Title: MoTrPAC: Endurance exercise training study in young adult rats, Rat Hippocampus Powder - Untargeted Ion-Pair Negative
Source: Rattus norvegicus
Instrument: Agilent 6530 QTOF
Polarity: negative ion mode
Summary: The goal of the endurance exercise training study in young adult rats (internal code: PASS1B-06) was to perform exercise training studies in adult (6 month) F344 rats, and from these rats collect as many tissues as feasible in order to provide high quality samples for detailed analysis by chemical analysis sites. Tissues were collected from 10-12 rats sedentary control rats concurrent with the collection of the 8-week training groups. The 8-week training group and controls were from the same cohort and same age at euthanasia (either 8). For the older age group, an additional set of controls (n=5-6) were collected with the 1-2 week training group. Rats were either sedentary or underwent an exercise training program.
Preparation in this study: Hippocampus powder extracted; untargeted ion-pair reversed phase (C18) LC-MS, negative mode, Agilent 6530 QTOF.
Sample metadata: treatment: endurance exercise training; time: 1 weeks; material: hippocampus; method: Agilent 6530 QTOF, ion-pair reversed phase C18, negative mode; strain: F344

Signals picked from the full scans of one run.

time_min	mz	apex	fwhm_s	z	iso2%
15.75	480.310	4.0e3	7	-	-
15.75	390.308	1.6e3	9	-	-
15.75	627.430	1.5e3	7	-	-
15.75	409.269	1.4e3	5	-	-
15.75	932.530	1.3e3	61	1	-
15.77	805.440	4.5e3	7	1	21
15.77	543.341	3.8e3	10	1	-
15.77	840.286	2.8e3	10	1	-
15.77	965.535	1.3e3	22	-	-
15.77	1004.336	1.1e3	6	-	-
15.78	952.402	2.8e3	8	1	-
15.78	896.494	1.6e3	11	-	-
15.78	842.485	1.2e3	51	-	-
15.78	924.528	1.1e3	23	-	-
15.78	556.343	1.1e3	9	-	-
15.78	628.322	1.1e3	10	-	-
15.80	415.308	3.3e3	5	1	-
15.80	540.366	3.0e3	7	1	-
15.80	464.312	2.5e3	7	-	-
15.80	771.443	1.3e3	8	1	-
15.80	568.347	1.2e3	11	-	-
15.82	465.319	1.9e3	5	-	-
15.82	328.198	1.2e3	13	-	-
15.82	756.311	1.2e3	8	-	-
15.82	617.381	1.1e3	6	-	-
15.83	1032.369	2.1e3	9	-	-
15.83	544.292	1.9e3	7	-	-
15.83	495.301	1.3e3	22	-	-
15.83	481.124	1.2e3	23	-	-
15.85	329.249	3.4e3	7	-	-
15.85	506.326	2.6e3	8	1	-
15.85	680.383	2.0e3	10	1	-
15.85	231.944	1.9e3	24	-	-
15.85	330.251	1.7e3	6	-	-
15.85	525.296	1.6e3	8	-	-
15.87	569.358	3.9e3	9	1	-
15.87	566.383	2.3e3	11	-	-
15.87	414.226	1.5e3	5	-	-
15.87	868.498	1.3e3	24	-	-
15.88	715.417	2.8e3	10	-	-
15.88	610.373	2.1e3	12	-	-
15.88	608.392	2.0e3	6	1	-
15.88	877.501	1.5e3	10	1	-
15.88	491.323	1.2e3	31	-	-
15.88	450.299	1.1e3	5	-	-
15.90	596.357	3.1e3	11	1	-
15.90	612.375	1.5e3	9	-	-
15.90	698.424	1.4e3	10	-	-
15.92	305.249	3.0e3	5	-	-
15.92	701.400	1.8e3	11	1	-
15.92	390.227	1.2e3	6	-	-
15.92	747.424	1.1e3	5	-	-
15.92	681.334	1.1e3	7	-	-
15.92	496.316	1.1e3	15	-	-
15.93	1075.152	3.4e3	7	1	20
15.93	1012.184	2.5e3	7	-	-
15.93	716.418	1.8e3	9	-	-
15.93	574.334	1.5e3	9	-	-
15.93	800.394	1.1e3	9	-	-
15.95	905.200	4.3e3	6	1	-
15.95	552.353	2.9e3	9	-	-
15.95	1160.129	2.6e3	8	1	-
15.95	562.356	2.4e3	8	-	-
15.95	712.441	1.8e3	10	-	-
15.95	283.264	1.7e3	15	-	-
15.95	647.291	1.6e3	7	-	-
15.95	744.287	1.1e3	8	-	-
15.97	562.313	4.4e3	6	1	-
15.97	990.174	3.8e3	8	1	-
15.97	898.509	1.5e3	29	1	-
15.97	905.529	1.4e3	8	-	-
15.97	644.319	1.4e3	6	-	-
15.97	947.524	1.1e3	45	-	-
15.97	949.534	1.1e3	23	-	-
15.98	1003.673	3.0e3	5	1	-
15.98	1088.650	2.1e3	5	1	-
15.98	1173.629	1.9e3	6	1	-
15.98	854.518	1.1e3	11	-	-
16.00	508.340	2.1e3	9	-	-
16.00	789.444	1.8e3	6	1	-
16.00	746.382	1.5e3	8	-	-
16.02	1193.691	4.3e3	6	1	25
16.02	749.358	2.3e3	8	1	-
16.02	837.310	1.7e3	7	-	-
16.02	1105.740	1.4e3	5	-	-
16.03	425.188	3.1e3	8	-	-
16.03	501.243	3.1e3	8	1	-
16.03	752.333	2.5e3	9	1	-
16.03	945.571	1.6e3	7	-	-
16.03	586.529	1.4e3	7	-	-
16.03	848.534	1.2e3	18	1	-
16.05	860.598	4.5e3	6	1	-
16.05	504.217	3.8e3	8	1	-
16.05	863.574	3.5e3	6	1	21
16.05	507.193	2.6e3	10	1	-
16.05	811.678	2.5e3	5	-	-
16.05	700.435	2.1e3	6	-	-
16.05	697.462	1.8e3	4	-	-
16.05	437.144	1.7e3	9	-	-
16.05	586.219	1.6e3	7	-	-
